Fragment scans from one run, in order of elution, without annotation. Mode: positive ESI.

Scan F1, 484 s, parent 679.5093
351.2492 100
352.2527 26
305.2440 14
349.2668 7
353.2583 5

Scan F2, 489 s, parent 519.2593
519.2588 100
363.1672 10
251.0465 5
307.1097 4
364.1741 2
517.3431 2
309.1077 2
419.2359 2
308.1110 2
351.2494 2
196.1223 1
338.0063 1
225.0306 1
93.0691 1
264.1212 1
517.3787 1
123.1102 1
251.1390 1

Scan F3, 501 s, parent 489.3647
489.3646 100
138.0526 59
363.1717 41
392.3214 34
487.3736 26
307.1056 21
85.0280 20
355.2359 19
113.0915 18
183.0635 18
251.0930 18
471.3465 17
486.3669 17
135.0769 16
157.0747 16
179.0941 16
86.0990 16
184.8888 16

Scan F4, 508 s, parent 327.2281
327.2286 100
77.0025 14
124.1136 13
161.1339 12
134.9868 11
95.0838 11
107.0876 11
135.1000 11
91.0550 11
128.9705 11
140.1460 11
263.1015 11
217.8814 10
325.2132 10
186.2155 10
260.1725 10
183.0786 10
201.1679 10

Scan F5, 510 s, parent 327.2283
327.2263 100
267.1112 15
211.1210 13
137.1361 11
285.2242 11
113.0577 11
257.1323 11
172.1212 11
254.9884 11
264.2699 11
123.1191 10
242.1593 10
179.1074 10
297.1324 10
325.2124 10
236.1531 9
280.1477 9
311.2983 9

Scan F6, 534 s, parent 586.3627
128.0698 100
558.0116 30
475.9899 14
105.9857 11
129.0750 11
343.2153 9
455.9889 8
275.2891 8
301.1419 8
419.1951 8
204.9803 7
235.1395 7
269.1063 7
100.0806 7
298.1780 7
124.0869 7
342.9576 6
219.1724 6

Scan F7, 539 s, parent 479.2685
479.2672 100
477.2954 16
159.0639 13
152.0655 13
205.9492 12
220.1777 12
228.1303 11
419.3460 10
241.0811 10
150.1352 9
209.1593 9
187.1415 9
149.0654 9
159.1240 9
219.1667 9
375.1188 9
384.2044 9
476.1411 9

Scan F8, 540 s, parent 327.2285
327.2278 100
150.0937 14
215.8876 12
149.1309 11
162.9048 11
145.1030 10
235.1731 10
128.0595 10
207.1201 10
282.2777 10
95.0895 9
242.8772 9
109.0754 9
284.2863 9
141.0674 9
146.0688 9
226.1321 9
283.0962 9

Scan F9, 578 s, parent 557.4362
557.4357 100
267.1297 1
141.0626 1
124.0846 1
189.1726 1
331.2646 1
389.3298 1
149.0289 1
342.9840 1
101.0753 1
187.1141 1
232.0589 1
245.0877 1
514.3192 1
522.4494 1
321.8394 1
409.4684 1
305.1552 1

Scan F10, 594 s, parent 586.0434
558.0181 100
586.0429 50
475.9901 27
455.9797 21
583.4029 19
237.1095 15
331.9487 14
582.3624 14
311.2970 14
107.0894 14
250.1485 14
287.1876 14
547.0300 14
260.9421 13
177.1281 13
351.9609 13
119.0550 12
557.9395 12

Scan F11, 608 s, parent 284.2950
145.0990 100
149.0993 79
284.2931 69
121.1000 65
147.0789 63
159.0877 63
259.2048 62
157.0994 60
213.1249 58
136.1183 57
159.1181 56
270.1932 53
95.0850 50
282.2273 49
109.0979 47
100.0746 46
93.0671 45
174.8446 43

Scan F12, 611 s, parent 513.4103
513.4089 100
511.3992 8
439.7199 6
384.2631 6
289.0806 6
181.9542 6
211.1503 6
177.1269 6
511.3371 6
109.0671 5
251.0769 5
403.8407 5
175.1338 5
439.2324 5
357.0058 5
202.1019 5
225.9049 5
290.8274 5

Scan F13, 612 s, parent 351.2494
201.1641 100
119.0919 69
120.0875 69
145.0999 69
173.1351 69
179.1045 65
261.1895 65
185.0940 63
168.0879 60
265.1558 59
284.3001 59
307.2492 59
287.2349 55
198.0868 55
270.1507 54
189.1245 53
281.1483 52
83.0870 51

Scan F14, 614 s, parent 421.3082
421.3073 100
365.2467 23
149.0226 16
310.1847 11
309.1835 11
366.2481 10
277.2306 10
229.1313 8
237.1740 8
211.1568 7
125.0653 7
321.1426 7
357.2238 7
207.0087 7
136.0256 7
93.0575 7
155.0928 7
203.0400 7

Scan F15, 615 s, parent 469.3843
469.3840 100
419.4679 8
145.1023 6
329.1751 6
180.9983 6
301.1821 6
340.0961 6
184.1352 5
225.1468 5
303.3039 5
180.9796 5
132.0993 5
392.2610 5
373.2423 5
435.1594 5
355.2766 4
400.3412 4
314.1620 4

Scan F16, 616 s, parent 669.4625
669.4620 100
667.3989 42
173.1510 18
321.2329 16
623.0211 14
190.9034 13
540.0007 11
181.1000 11
115.1093 10
137.1360 9
196.2002 9
660.7367 9
133.0905 9
212.1452 9
666.5069 9
138.9718 8
165.1706 8
290.8224 8

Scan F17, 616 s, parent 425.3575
425.3611 100
185.1148 15
96.0515 12
93.0767 11
295.1961 10
197.1536 9
313.1799 9
344.1441 9
239.1065 9
114.1041 8
238.2160 8
338.3316 8
148.9320 8
175.1629 8
153.0942 8
167.1178 8
211.1360 8
225.1200 8

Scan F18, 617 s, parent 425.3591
425.3578 100
423.2260 13
135.1161 12
109.1025 12
93.0671 9
258.2905 9
166.1659 8
107.0896 8
267.0691 8
195.0909 8
260.1146 8
163.0191 7
233.1353 7
341.2042 7
423.4345 7
174.9867 7
209.1306 7
163.1079 7

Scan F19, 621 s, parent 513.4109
513.4095 100
343.2207 9
291.2309 7
247.1992 7
283.1733 7
475.4431 6
227.1407 6
192.0323 6
138.0524 6
177.1336 6
234.1288 6
283.2519 6
204.9349 6
211.1448 6
346.1605 6
467.0332 6
220.9936 6
321.2375 6

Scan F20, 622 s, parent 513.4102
513.4097 100
211.0755 9
261.1576 8
353.2865 7
317.2031 7
86.1072 7
232.0985 7
211.1390 7
300.2057 7
178.1006 6
511.4018 6
469.7910 6
349.9989 6
272.1640 6
337.8018 6
376.1206 5
233.0716 5
343.1789 5

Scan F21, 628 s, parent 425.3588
425.3584 100
143.0886 14
211.2171 13
357.2048 10
395.1447 10
233.1173 10
305.1245 10
209.0819 10
193.1579 10
159.1217 9
167.9903 9
359.2164 9
373.2850 9
147.1135 9
237.1406 9
121.1071 9
169.0973 9
223.1057 9

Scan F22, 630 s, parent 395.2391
233.1244 100
134.0954 95
395.2346 92
211.1416 89
322.2529 75
349.2318 52
206.1091 51
94.0670 40
282.2177 40
323.2648 40
101.0595 37
124.0848 37
193.1149 37
205.0831 36
127.9720 36
164.0843 36
267.0628 36
118.0791 35

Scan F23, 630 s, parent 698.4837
698.4821 100
173.1519 12
174.1569 11
119.0843 11
327.2213 10
373.2428 8
109.1005 8
326.1191 7
559.4722 7
162.1372 7
173.0595 7
539.1516 7
115.1321 7
388.2680 7
309.1200 7
203.0812 7
356.1318 7
388.1505 7

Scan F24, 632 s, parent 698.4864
698.4818 100
119.0855 18
321.2376 18
181.9498 17
165.0686 16
361.1647 14
81.0755 13
183.1522 13
157.0946 12
283.2484 12
327.2615 12
351.2294 12
338.3428 11
165.9329 11
262.0482 11
259.8936 11
174.1596 11
336.9074 10

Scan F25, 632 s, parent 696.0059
363.1718 100
190.8999 71
214.1536 70
551.4751 70
109.0981 62
128.9610 60
214.0634 58
679.1815 58
271.2859 57
173.1505 56
370.3030 56
393.1044 55
552.4989 53
162.9024 53
346.2124 53
360.2775 52
341.2594 51
387.2737 51

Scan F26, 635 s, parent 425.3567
425.3584 100
170.9920 18
423.1934 12
134.0600 9
239.1405 9
173.0124 9
147.0797 8
130.0286 8
243.1408 8
119.0834 8
364.0072 8
219.0742 8
245.1285 7
333.2760 7
189.0116 7
303.2315 7
311.1607 7
142.0940 7

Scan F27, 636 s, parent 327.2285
327.2289 100
325.2118 20
215.8868 12
238.8826 10
116.9714 8
283.1099 7
143.0125 6
221.2243 6
288.1962 6
202.8715 6
210.8873 6
214.0053 6
133.0653 6
244.8851 6
119.0877 5
195.9999 5
265.1690 5
284.2926 5

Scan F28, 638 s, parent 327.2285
327.2275 100
325.2083 15
215.8860 11
220.8711 10
238.8767 6
133.0998 6
284.2932 6
91.0532 6
98.9811 6
161.0406 5
198.2214 5
201.1313 5
253.1572 5
280.9935 5
235.9012 5
171.1221 5
180.1811 5
253.9095 5

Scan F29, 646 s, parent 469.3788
469.3828 100
287.1750 16
104.9753 11
107.9677 6
141.0204 6
363.2303 5
342.9655 5
200.9960 5
144.9158 5
290.1602 5
173.0491 5
190.1311 5
301.2895 5
233.1234 5
301.1687 5
422.1965 5
176.0639 4
153.0280 4

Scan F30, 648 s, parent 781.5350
781.5341 100
573.3551 13
779.5425 10
437.2359 9
190.9064 9
779.5074 9
641.4129 8
340.1566 6
523.0823 6
710.4814 6
231.1065 6
709.5113 6
371.2218 6
369.1664 5
373.2352 5
530.3219 5
576.4738 5
256.9539 5

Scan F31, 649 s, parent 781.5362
781.5321 100
779.5324 11
505.2913 11
691.3424 8
641.4109 6
437.2267 6
709.4694 6
506.3029 5
573.3502 5
634.5158 5
264.1248 5
778.5034 5
503.1725 5
409.2328 5
710.5110 5
778.0265 5
132.1019 4
262.2577 4

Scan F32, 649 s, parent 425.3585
425.3586 100
173.0106 23
185.0141 23
160.9920 23
116.9826 21
184.9820 20
199.0292 18
187.0036 18
213.0408 18
107.0877 17
341.1960 17
343.1890 16
186.9809 16
199.0036 15
189.0055 15
181.0546 14
211.0728 14
324.0585 14

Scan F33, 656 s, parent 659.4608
659.4637 100
521.4532 18
522.4696 9
135.1172 8
209.0648 7
109.1063 6
495.4357 6
164.0153 6
125.0922 6
567.4088 5
420.2603 5
266.2483 5
353.1749 5
488.9484 5
107.0795 5
121.0656 5
285.2425 4
323.2147 4

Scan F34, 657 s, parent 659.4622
659.4628 100
521.4544 42
164.0082 11
657.5486 10
517.4154 10
155.0783 9
360.1799 9
522.4548 8
95.0822 8
364.1139 8
496.4934 8
351.1942 8
93.0692 7
117.9820 7
237.1714 7
271.2241 7
350.7361 7
460.4464 7

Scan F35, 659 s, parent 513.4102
513.4118 100
469.3741 15
256.2650 13
283.2589 10
86.0981 9
187.0168 8
343.2099 8
109.0632 8
237.1408 7
381.0096 7
170.1589 7
301.1414 7
392.3524 7
379.0334 7
320.7821 7
157.0375 6
155.0436 6
284.2653 6

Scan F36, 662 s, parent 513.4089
513.4118 100
469.3697 12
470.3812 12
134.0395 11
331.9859 10
183.0772 9
241.0041 8
380.0326 8
170.9767 8
211.1509 8
511.1676 8
239.1223 8
124.0739 8
275.1600 8
299.1544 8
343.1389 8
483.3256 8
223.0486 7

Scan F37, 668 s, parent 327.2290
327.2313 100
243.8848 23
215.8880 23
325.2132 18
210.8853 14
238.8775 14
212.8841 13
233.8994 12
220.8692 12
240.8722 11
115.9623 10
230.8745 10
174.9872 9
222.8702 9
202.8648 8
256.2539 8
245.8749 8
228.8926 8

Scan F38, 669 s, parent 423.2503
185.0128 100
189.0075 80
199.0035 78
167.0372 73
341.2067 61
170.9947 60
146.9839 53
184.9872 50
173.0079 47
132.9884 45
174.9900 45
181.0532 45
158.9734 43
169.0110 42
343.1945 40
158.9968 39
116.9779 37
321.1413 37

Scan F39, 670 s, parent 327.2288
327.2278 100
215.8887 26
245.8770 25
233.8983 24
261.8946 23
115.9651 22
325.2148 16
192.8740 16
202.8629 16
210.8865 15
230.8901 13
240.8725 13
126.9724 13
236.8956 12
217.8887 12
235.8965 12
222.8665 12
230.8670 11

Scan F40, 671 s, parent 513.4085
513.4134 100
102.0928 12
469.3849 10
187.1066 9
283.2627 9
428.8232 9
406.7874 8
328.0034 8
304.0115 8
249.1225 8
381.2505 7
238.9935 7
285.2718 7
312.1369 7
471.3788 7
228.2283 7
343.2216 7
158.9668 7

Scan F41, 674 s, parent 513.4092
513.4133 100
470.3736 14
256.2622 13
283.2688 11
185.0053 10
215.0916 10
322.1151 10
255.1603 10
441.2104 9
138.0527 9
199.1042 8
245.1227 8
411.2172 8
199.0088 8
93.0693 8
124.0872 8
285.2247 8
284.2546 8

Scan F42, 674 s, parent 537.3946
537.3950 100
535.3240 12
363.7907 5
369.2021 5
149.0755 4
197.0564 3
337.8040 3
452.7164 3
532.5495 3
264.2736 3
283.2566 3
269.1103 3
230.2554 3
417.0624 3
493.2170 3
357.2059 3
364.8160 3
380.0714 3

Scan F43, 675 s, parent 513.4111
513.4103 100
283.2592 12
256.2621 11
408.7902 10
283.3177 9
226.8926 9
511.4419 8
250.8005 8
135.0355 7
143.9699 7
198.9948 7
284.2771 7
358.1909 7
149.0245 7
257.2921 6
301.0967 6
166.0973 6
236.1013 6

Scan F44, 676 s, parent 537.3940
537.3947 100
535.3198 9
370.2063 6
408.7814 4
369.2033 3
291.8061 3
318.8094 3
336.8095 3
399.8175 3
282.9465 3
324.9110 3
391.0427 3
258.1250 2
284.3056 2
379.7693 2
157.9281 2
171.0339 2
263.8505 2

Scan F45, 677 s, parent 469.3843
469.3853 100
190.9023 8
167.9931 7
377.2440 7
230.0534 6
207.0350 6
375.2468 6
140.0474 6
189.0041 6
174.9898 6
177.0123 6
196.1005 6
399.2136 6
431.2840 6
190.0080 6
339.1722 6
168.0191 5
227.0647 5

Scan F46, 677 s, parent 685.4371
685.4344 100
549.4487 49
641.4236 32
521.4578 26
537.3925 25
683.4260 21
550.4553 18
125.0968 16
86.0982 15
543.4450 15
549.4905 14
369.2220 12
474.1837 11
285.2415 11
95.0859 11
307.2152 11
138.9838 10
164.0122 10

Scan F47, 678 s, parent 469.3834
469.3856 100
189.0049 15
231.0511 12
339.1831 10
223.9976 9
261.1870 8
173.0232 8
116.9728 8
181.0454 8
313.2264 8
153.0159 8
172.9918 8
161.9957 8
287.1767 8
193.0036 7
174.9904 7
245.8172 7
299.2620 7

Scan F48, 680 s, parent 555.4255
509.4615 100
163.0905 93
85.1032 69
274.0237 67
473.3876 67
272.1809 66
128.9725 63
198.1265 63
184.9810 60
333.2040 60
284.1783 58
250.1336 57
203.0361 56
322.1901 56
538.4644 54
235.1371 53
213.1109 52
415.2620 52

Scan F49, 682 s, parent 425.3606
425.3574 100
184.9845 28
174.9908 24
152.9976 23
116.9702 17
176.9825 17
115.9644 16
185.0035 15
116.9858 14
343.1928 14
199.0256 14
191.0063 13
322.3114 13
160.9920 12
353.6609 11
189.0187 11
186.9852 11
197.0661 11

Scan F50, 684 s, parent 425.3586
425.3588 100
185.0087 21
128.9651 13
156.9827 13
190.9981 12
176.9860 12
343.1982 12
170.9985 11
186.9880 11
199.0015 11
285.1172 10
130.9962 10
153.0282 10
239.1240 10
196.0670 10
158.9740 9
213.0414 9
167.0411 9

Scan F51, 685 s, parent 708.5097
495.2668 100
607.3870 87
663.4495 62
551.3272 60
608.3911 46
664.4539 41
552.3283 36
609.3925 16
706.4608 12
439.2024 11
575.4616 11
665.4576 11
610.3958 11
383.1401 10
440.2063 10
480.7596 8
553.3398 8
496.2668 8

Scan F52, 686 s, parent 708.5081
607.3923 100
551.3257 93
663.4502 81
495.2660 74
608.3941 39
552.3331 31
664.4523 30
496.2674 25
439.2052 9
665.4612 9
609.4039 8
575.4692 6
608.4787 6
576.4598 5
666.4839 5
609.4627 4
199.0340 4
497.2813 4

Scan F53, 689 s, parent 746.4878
551.3278 100
663.4518 78
495.2628 72
607.3898 71
608.3920 51
664.4611 36
552.3286 34
496.2686 26
575.4675 25
439.2009 18
665.4542 16
497.2721 14
84.0472 13
86.1008 11
552.4099 11
205.1060 11
333.1966 10
133.0907 10

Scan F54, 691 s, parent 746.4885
551.3253 100
495.2667 90
607.3893 87
663.4507 76
552.3277 53
608.3915 53
664.4537 35
84.0446 25
496.2720 24
439.2054 20
553.3380 15
665.4598 12
440.2066 8
609.3984 8
607.4769 7
575.4625 6
466.9008 5
495.3396 5

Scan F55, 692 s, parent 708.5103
607.3904 100
551.3275 87
663.4522 85
495.2653 77
664.4557 45
608.3921 45
552.3304 42
496.2678 26
439.2005 22
665.4537 14
553.3317 12
609.3906 10
440.2035 4
497.2799 4
708.5055 4
439.2686 4
495.3759 4
383.1358 3

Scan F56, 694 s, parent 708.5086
607.3889 100
551.3273 90
495.2653 81
663.4514 76
608.3940 40
496.2702 35
664.4561 35
552.3307 34
439.2029 22
609.4021 15
553.3300 12
665.4579 12
383.1386 10
551.4496 7
497.2753 5
708.4993 5
664.5370 5
440.2068 4

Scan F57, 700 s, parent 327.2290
327.2285 100
243.8879 29
115.9657 19
238.8745 19
220.8680 19
215.8904 18
192.8733 16
202.8659 15
217.8825 14
245.8783 12
234.8921 12
233.8975 11
325.2170 10
232.8661 10
244.8812 10
263.8948 10
235.8955 10
210.8837 10

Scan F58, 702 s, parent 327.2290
327.2289 100
233.8979 57
210.8842 41
215.8900 30
220.8639 27
116.9695 24
217.8875 22
261.8918 20
256.8874 19
230.8667 17
192.8751 17
204.8614 15
325.2170 15
117.9614 14
115.9641 14
238.8756 12
244.8799 12
325.2538 12

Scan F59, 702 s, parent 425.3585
425.3605 100
116.9722 23
174.9971 22
145.0153 19
239.1102 15
165.0944 15
173.0180 15
189.0092 13
84.0448 12
155.0373 12
423.1943 12
162.9789 10
191.0094 10
185.0124 10
211.0586 10
156.9796 9
241.0783 9
379.1924 9

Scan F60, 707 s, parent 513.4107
513.4116 100
256.2627 28
257.2693 14
88.0793 14
221.9437 14
439.8089 12
174.0182 12
494.4850 11
430.9374 10
161.1064 10
283.2641 10
469.2191 10
466.2872 9
133.1000 9
457.0833 9
239.0856 9
287.1718 9
381.8018 9

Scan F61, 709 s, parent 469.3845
469.3862 100
97.1026 12
95.0898 11
190.0272 11
106.0331 10
109.1026 10
183.0450 10
195.0691 10
201.0217 10
207.0493 10
288.1359 9
208.1721 9
239.1118 9
343.1795 8
339.1922 8
231.0524 8
254.9667 8
148.9687 8

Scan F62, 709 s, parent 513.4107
513.4097 100
283.2603 22
511.3521 15
256.2618 12
280.9306 11
284.2673 9
322.1794 8
482.9937 8
342.1566 8
140.0733 8
250.1022 8
325.1260 8
102.0913 7
355.2101 7
305.2430 7
247.0685 7
333.1460 7
511.3206 7

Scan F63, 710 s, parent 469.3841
469.3875 100
198.9948 10
125.0167 7
467.2815 7
467.3594 7
241.0689 7
149.0002 7
198.0118 6
380.1837 6
229.0294 6
333.1529 6
421.2115 6
297.2460 6
365.3059 6
215.0187 5
283.0735 5
283.1787 5
163.1108 5

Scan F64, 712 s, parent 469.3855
469.3832 100
466.5309 10
187.0082 9
257.2633 9
251.0555 9
377.1666 9
177.1127 9
199.0172 9
132.1090 8
185.0106 8
265.1564 8
132.9990 8
173.0171 8
174.9949 8
399.2214 8
232.0807 8
199.1125 8
283.1270 8

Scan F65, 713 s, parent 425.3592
425.3605 100
203.0207 20
174.9935 19
185.0146 15
176.9927 14
158.9928 12
154.9967 11
191.0001 11
126.9764 11
205.0150 11
182.0539 11
142.0066 10
265.0594 10
184.9874 9
267.1101 9
153.0724 9
90.9756 9
161.9982 8

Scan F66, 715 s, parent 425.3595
425.3573 100
169.0175 27
185.0077 24
181.0517 24
199.0241 19
227.0572 13
176.9878 13
126.9690 13
359.2103 12
167.0390 11
116.9876 11
168.0189 11
287.1314 11
167.0099 10
186.0171 10
353.1154 10
197.0650 10
130.9996 10

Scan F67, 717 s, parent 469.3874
469.3816 100
245.0854 11
233.1298 8
301.3245 8
97.0968 8
219.0335 7
141.0324 7
140.0733 7
438.1638 7
262.8635 7
177.9843 7
251.0966 7
325.1368 7
98.9506 7
232.0718 6
185.0090 6
243.0421 6
151.0014 6

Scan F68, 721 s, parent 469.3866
469.3878 100
377.1982 9
467.3746 8
185.0110 7
361.2679 7
190.0136 6
225.0792 6
230.2498 6
215.1824 6
382.2375 6
431.8174 6
255.0941 6
157.0104 6
191.0076 6
242.0766 6
227.0637 6
205.0148 6
224.0485 6

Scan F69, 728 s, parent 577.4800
577.4779 100
575.4174 44
322.2402 41
115.9647 36
214.0785 36
248.2119 34
133.1023 34
291.2471 33
249.1602 31
367.2730 31
117.9584 28
481.2831 28
257.1169 27
273.1526 27
547.9484 27
312.9910 26
551.8873 25
489.0638 23

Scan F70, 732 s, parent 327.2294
327.2278 100
233.8985 29
325.2118 22
192.8765 19
243.8850 17
235.8979 16
228.8967 14
215.8887 12
217.8812 12
262.8920 12
128.9659 11
230.8874 11
194.8724 10
202.8669 9
263.8941 9
126.9685 9
204.8627 8
261.8942 8

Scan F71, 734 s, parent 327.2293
327.2286 100
233.9003 34
215.8887 20
243.8819 18
217.8881 15
220.8664 12
235.8953 11
192.8778 11
230.8708 10
228.8988 9
118.9748 9
213.1256 8
222.8648 8
238.8766 8
251.9104 8
115.9849 8
325.2094 7
245.8763 7

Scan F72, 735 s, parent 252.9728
115.9655 100
117.9596 63
133.9936 15
212.2377 15
119.0620 13
116.9719 12
212.2617 12
119.9578 12
112.1130 11
213.0443 11
126.9702 11
229.9527 11
128.0555 11
118.9670 10
127.9543 10
211.1280 9
225.0342 9
195.1192 9

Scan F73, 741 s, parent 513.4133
513.4117 100
256.2596 15
283.2585 15
284.2715 8
328.2300 6
214.1832 6
222.1512 6
407.1765 6
321.2633 6
215.1122 5
398.2018 5
257.2936 5
318.7955 5
441.2025 5
364.1902 5
187.1339 5
223.0913 5
226.0134 5

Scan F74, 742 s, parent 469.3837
469.3870 100
466.5326 26
339.1886 20
272.9312 11
155.0834 10
107.0878 10
253.0817 9
170.9919 9
201.0245 9
198.9993 9
449.2930 9
154.9967 8
340.1667 8
298.3506 8
209.0736 8
190.0106 8
273.1000 8
375.2584 8

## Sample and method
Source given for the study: environmental samples
Instrument: maXis
Preparation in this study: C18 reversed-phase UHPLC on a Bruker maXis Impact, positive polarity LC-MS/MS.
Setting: cave
Material: bacterial isolate
Title: Cave Bacteria Metabolic Profiling
